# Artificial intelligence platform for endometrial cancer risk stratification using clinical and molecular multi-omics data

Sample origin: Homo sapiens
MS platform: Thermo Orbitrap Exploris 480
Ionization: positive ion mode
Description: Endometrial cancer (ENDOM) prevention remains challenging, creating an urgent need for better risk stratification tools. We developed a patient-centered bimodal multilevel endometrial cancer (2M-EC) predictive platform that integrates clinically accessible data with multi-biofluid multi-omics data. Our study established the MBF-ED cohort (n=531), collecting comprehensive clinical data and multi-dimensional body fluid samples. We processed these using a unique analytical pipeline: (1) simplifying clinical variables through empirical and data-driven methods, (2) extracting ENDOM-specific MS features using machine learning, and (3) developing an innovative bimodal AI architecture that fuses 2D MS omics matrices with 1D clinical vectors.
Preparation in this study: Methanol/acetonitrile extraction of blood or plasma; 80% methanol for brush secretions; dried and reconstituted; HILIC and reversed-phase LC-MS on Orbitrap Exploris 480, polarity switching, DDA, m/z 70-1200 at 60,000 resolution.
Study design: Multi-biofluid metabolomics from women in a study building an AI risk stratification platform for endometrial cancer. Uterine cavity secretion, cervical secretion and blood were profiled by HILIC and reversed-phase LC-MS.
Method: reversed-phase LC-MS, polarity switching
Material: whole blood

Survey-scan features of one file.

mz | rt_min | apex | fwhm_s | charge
160.045 | 1.55 | 3.1e6 | 58 | 1
71.530 | 1.55 | 2.6e6 | 4 | -
126.022 | 1.55 | 1.9e6 | 39 | -
125.025 | 1.55 | 1.7e6 | 40 | -
415.068 | 1.55 | 1.0e6 | 19 | -
160.060 | 1.55 | 9.9e5 | 36 | -
73.532 | 1.55 | 7.0e5 | 26 | -
682.052 | 1.55 | 5.9e5 | 32 | -
297.082 | 1.55 | 5.1e5 | 9 | -
486.996 | 1.55 | 4.3e5 | 24 | -
123.055 | 1.56 | 1.3e6 | 2 | -
137.046 | 1.57 | 6.2e6 | 22 | -
175.048 | 1.57 | 5.7e6 | 3 | -
291.070 | 1.57 | 4.6e6 | 3 | 1
132.138 | 1.57 | 4.0e6 | 3 | -
173.078 | 1.57 | 3.8e6 | 3 | -
307.044 | 1.57 | 3.1e6 | 3 | 1
241.155 | 1.57 | 2.0e6 | 2 | -
205.056 | 1.57 | 1.5e6 | 3 | -
118.123 | 1.57 | 1.4e6 | 5 | -
166.072 | 1.57 | 1.2e6 | 3 | -
86.060 | 1.57 | 1.2e6 | 5 | -
187.045 | 1.57 | 1.2e6 | 3 | -
154.050 | 1.57 | 9.4e5 | 3 | -
146.154 | 1.57 | 8.9e5 | 3 | -
102.091 | 1.57 | 8.1e5 | 10 | -
160.076 | 1.57 | 7.1e5 | 3 | -
275.110 | 1.57 | 6.8e5 | 3 | -
290.160 | 1.57 | 5.2e5 | 3 | -
118.035 | 1.57 | 5.2e5 | 26 | -
189.052 | 1.57 | 5.2e5 | 3 | -
88.023 | 1.60 | 3.4e6 | 10 | -
170.092 | 1.60 | 2.6e6 | 39 | -
176.122 | 1.60 | 1.0e6 | 35 | -
143.030 | 1.60 | 6.3e5 | 31 | -
698.027 | 1.60 | 5.6e5 | 24 | -
85.028 | 1.60 | 4.9e5 | 29 | -
294.155 | 1.61 | 2.5e6 | 5 | 1
316.136 | 1.61 | 2.0e6 | 4 | -
71.530 | 1.61 | 1.8e6 | 16 | -
276.144 | 1.61 | 8.2e5 | 5 | -
70.514 | 1.61 | 4.5e5 | 23 | -
161.018 | 1.62 | 1.4e6 | 3 | -
367.150 | 1.62 | 9.5e5 | 3 | -
238.067 | 1.62 | 9.2e5 | 46 | -
88.076 | 1.62 | 4.6e5 | 12 | -
142.071 | 1.62 | 4.4e5 | 18 | -
161.029 | 1.63 | 5.9e6 | 82 | 1
97.991 | 1.63 | 2.3e6 | 23 | -
161.041 | 1.63 | 2.1e6 | 69 | -
137.029 | 1.63 | 1.1e6 | 66 | -
202.092 | 1.63 | 4.7e5 | 30 | -
189.160 | 1.63 | 4.2e5 | 9 | -
253.056 | 1.64 | 4.6e5 | 5 | -
192.066 | 1.65 | 2.5e6 | 5 | 1
209.092 | 1.65 | 2.3e6 | 7 | -
231.074 | 1.65 | 1.8e6 | 6 | -
317.065 | 1.65 | 9.0e5 | 28 | -
146.060 | 1.65 | 5.4e5 | 5 | -
291.083 | 1.65 | 5.2e5 | 4 | -
181.074 | 1.65 | 5.0e5 | 36 | -
121.016 | 1.66 | 1.8e6 | 66 | -
120.020 | 1.66 | 1.6e6 | 71 | -
94.065 | 1.66 | 9.7e5 | 7 | -
383.965 | 1.66 | 7.2e5 | 44 | -
177.018 | 1.66 | 6.9e5 | 93 | -
705.042 | 1.66 | 4.8e5 | 13 | -
189.135 | 1.67 | 1.1e6 | 53 | -
223.105 | 1.67 | 5.7e5 | 3 | -
119.055 | 1.67 | 4.4e5 | 22 | -
124.087 | 1.67 | 4.2e5 | 13 | -
166.094 | 1.67 | 4.1e5 | 5 | -
288.069 | 1.68 | 8.5e5 | 7 | -
457.119 | 1.68 | 5.7e5 | 4 | -
240.102 | 1.68 | 4.4e5 | 3 | -
374.056 | 1.68 | 4.3e5 | 6 | -
369.112 | 1.69 | 6.0e6 | 4 | 1
364.055 | 1.69 | 2.4e6 | 9 | 1
131.049 | 1.69 | 2.2e6 | 5 | 1
107.049 | 1.69 | 2.0e6 | 5 | -
393.127 | 1.69 | 1.9e6 | 3 | 1
257.075 | 1.69 | 1.3e6 | 43 | -
353.134 | 1.69 | 1.2e6 | 5 | -
511.088 | 1.69 | 9.4e5 | 7 | 1
241.998 | 1.69 | 9.1e5 | 5 | -
540.195 | 1.69 | 7.2e5 | 3 | -
471.146 | 1.69 | 7.2e5 | 3 | 1
302.010 | 1.69 | 7.0e5 | 7 | -
184.040 | 1.69 | 6.3e5 | 5 | -
121.065 | 1.69 | 6.1e5 | 7 | -
534.191 | 1.69 | 5.8e5 | 3 | -
562.177 | 1.69 | 5.7e5 | 4 | -
348.078 | 1.69 | 5.1e5 | 11 | -
536.103 | 1.69 | 5.1e5 | 6 | -
202.071 | 1.69 | 4.8e5 | 4 | -
551.069 | 1.69 | 4.6e5 | 6 | -
444.025 | 1.69 | 4.6e5 | 7 | -
167.083 | 1.69 | 4.3e5 | 5 | -
270.059 | 1.71 | 5.1e6 | 7 | 1
286.036 | 1.71 | 5.1e6 | 7 | 1
226.024 | 1.71 | 4.5e6 | 5 | 1
149.060 | 1.71 | 4.3e6 | 5 | 1
184.082 | 1.71 | 4.0e6 | 40 | -
371.145 | 1.71 | 3.0e6 | 3 | 1
179.040 | 1.71 | 2.9e6 | 81 | -
179.076 | 1.71 | 2.8e6 | 40 | -
391.094 | 1.71 | 2.8e6 | 3 | 1
163.063 | 1.71 | 2.7e6 | 40 | -
222.044 | 1.71 | 2.5e6 | 5 | -
95.049 | 1.71 | 2.2e6 | 5 | -
79.054 | 1.71 | 1.8e6 | 5 | -
368.039 | 1.71 | 1.7e6 | 6 | -
91.054 | 1.71 | 1.4e6 | 6 | -
518.213 | 1.71 | 1.3e6 | 3 | 1
413.155 | 1.71 | 1.2e6 | 4 | 1
375.116 | 1.71 | 1.1e6 | 5 | 1
428.048 | 1.71 | 9.4e5 | 7 | 1
397.111 | 1.71 | 8.2e5 | 4 | -
450.041 | 1.71 | 8.0e5 | 7 | -
204.042 | 1.71 | 7.5e5 | 5 | -
186.079 | 1.71 | 7.3e5 | 34 | -
240.055 | 1.71 | 7.1e5 | 5 | -
412.071 | 1.71 | 7.0e5 | 9 | 1
93.070 | 1.71 | 7.0e5 | 6 | -
496.124 | 1.71 | 6.6e5 | 4 | -
384.013 | 1.71 | 6.6e5 | 5 | -
473.096 | 1.71 | 6.5e5 | 3 | -
204.033 | 1.71 | 6.5e5 | 4 | -
354.137 | 1.71 | 6.3e5 | 3 | -
533.071 | 1.71 | 6.1e5 | 4 | -
83.060 | 1.71 | 5.9e5 | 32 | -
158.092 | 1.71 | 5.4e5 | 32 | -
77.039 | 1.71 | 5.2e5 | 5 | -
487.124 | 1.71 | 5.1e5 | 5 | -
362.022 | 1.71 | 4.8e5 | 6 | -
316.047 | 1.71 | 4.3e5 | 5 | -
205.110 | 1.71 | 4.1e5 | 19 | -
353.025 | 1.72 | 3.5e6 | 38 | 1
203.076 | 1.72 | 2.2e6 | 43 | 1
162.066 | 1.72 | 2.0e6 | 40 | -
352.062 | 1.72 | 1.3e6 | 7 | -
366.088 | 1.72 | 1.0e6 | 7 | 1
203.150 | 1.72 | 8.3e5 | 32 | -
380.033 | 1.72 | 7.8e5 | 9 | -
520.126 | 1.72 | 5.3e5 | 6 | -
540.075 | 1.72 | 4.7e5 | 9 | -
143.055 | 1.73 | 2.2e6 | 44 | 1
143.019 | 1.73 | 1.3e6 | 66 | -
567.046 | 1.73 | 5.1e5 | 7 | -
332.048 | 1.73 | 4.6e5 | 44 | -
132.065 | 1.73 | 4.4e5 | 35 | -
676.047 | 1.76 | 4.5e5 | 47 | -
180.077 | 1.76 | 4.2e5 | 12 | -
82.998 | 1.77 | 9.4e5 | 38 | -
102.055 | 1.77 | 5.5e5 | 94 | -
82.537 | 1.78 | 4.0e6 | 11 | -
203.113 | 1.78 | 2.0e6 | 36 | -
74.060 | 1.78 | 8.4e5 | 109 | -
254.045 | 1.78 | 5.9e5 | 35 | -
80.948 | 1.78 | 4.2e5 | 13 | -
189.007 | 1.80 | 4.2e5 | 33 | -
102.968 | 1.82 | 7.6e5 | 30 | -
326.024 | 1.82 | 5.2e5 | 45 | -
185.083 | 1.83 | 5.2e5 | 19 | -
413.035 | 1.83 | 4.2e5 | 20 | -
260.050 | 1.83 | 4.1e5 | 18 | -
331.044 | 1.84 | 3.5e6 | 44 | -
88.023 | 1.85 | 2.8e6 | 3 | -
235.093 | 1.85 | 2.0e6 | 66 | -
660.069 | 1.85 | 5.5e5 | 34 | 1
437.050 | 1.85 | 4.2e5 | 15 | -
97.991 | 1.86 | 2.2e6 | 76 | -
221.087 | 1.86 | 1.5e6 | 36 | 1
117.022 | 1.86 | 1.1e6 | 64 | -
404.993 | 1.86 | 1.0e6 | 63 | -
327.020 | 1.86 | 4.9e5 | 19 | -
159.033 | 1.87 | 3.1e6 | 94 | 1
181.037 | 1.87 | 4.8e5 | 69 | -
341.000 | 1.88 | 8.9e5 | 80 | -
259.999 | 1.88 | 6.5e5 | 72 | -
447.022 | 1.88 | 5.2e5 | 31 | -
303.052 | 1.88 | 4.7e5 | 40 | -
486.996 | 1.88 | 4.2e5 | 39 | -
277.008 | 1.89 | 3.1e6 | 74 | -
261.031 | 1.89 | 2.9e6 | 48 | 1
82.014 | 1.89 | 2.3e6 | 3 | -
303.077 | 1.89 | 1.4e6 | 35 | -
243.020 | 1.89 | 5.4e5 | 37 | -
71.530 | 1.90 | 1.0e6 | 22 | -
70.013 | 1.92 | 4.2e6 | 6 | -
325.023 | 1.92 | 1.4e6 | 43 | -
159.008 | 1.92 | 9.8e5 | 118 | -
467.992 | 1.92 | 5.0e5 | 58 | -
165.001 | 1.92 | 4.9e5 | 64 | -
304.079 | 1.93 | 4.5e5 | 28 | -
322.990 | 1.95 | 1.9e6 | 76 | -
122.058 | 1.95 | 1.0e6 | 13 | -
70.013 | 1.98 | 4.1e6 | 6 | -
82.537 | 1.98 | 2.6e6 | 19 | -
88.023 | 1.98 | 2.3e6 | 44 | -
